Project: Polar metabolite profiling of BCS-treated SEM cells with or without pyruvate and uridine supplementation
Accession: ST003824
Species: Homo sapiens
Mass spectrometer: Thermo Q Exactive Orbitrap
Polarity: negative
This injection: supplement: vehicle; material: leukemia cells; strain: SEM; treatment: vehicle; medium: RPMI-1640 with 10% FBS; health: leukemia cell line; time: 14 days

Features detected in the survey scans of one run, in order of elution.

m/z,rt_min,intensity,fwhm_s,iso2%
129.030,6.38,7.2e4,42,-
362.810,6.38,6.8e4,34,-
201.113,6.38,6.7e4,21,-
111.020,6.38,6.6e4,12,-
140.024,6.38,6.3e4,7,-
362.946,6.40,1.4e5,49,-
362.955,6.40,1.2e5,27,-
249.010,6.40,6.0e4,15,-
143.108,6.41,7.9e5,78,-
352.015,6.41,4.1e5,83,-
198.986,6.41,1.7e5,36,-
154.003,6.41,1.3e5,6,-
802.932,6.41,1.1e5,24,-
80.891,6.41,7.8e4,6,-
248.002,6.41,7.4e4,12,-
153.946,6.41,6.1e4,21,-
231.012,6.41,6.1e4,9,-
116.080,6.41,5.8e4,6,-
254.015,6.43,8.3e5,51,-
148.044,6.43,3.4e5,16,-
197.912,6.43,7.1e4,45,-
363.030,6.45,1.6e5,49,-
335.050,6.45,5.7e4,6,-
154.057,6.46,6.4e5,18,-
277.018,6.46,3.5e5,49,-
362.969,6.46,2.3e5,22,-
236.005,6.46,2.3e5,45,-
108.003,6.46,1.9e5,16,-
394.986,6.46,1.6e5,13,-
220.007,6.46,8.8e4,14,-
354.010,6.46,7.5e4,4,-
715.014,6.46,7.2e4,9,-
230.018,6.46,6.0e4,4,-
561.987,6.48,1.2e5,27,-
274.997,6.48,2.0e5,29,-
84.332,6.48,1.2e5,6,-
218.023,6.48,1.1e5,28,-
100.004,6.48,7.6e4,10,-
154.995,6.48,7.5e4,7,-
214.009,6.48,7.3e4,18,-
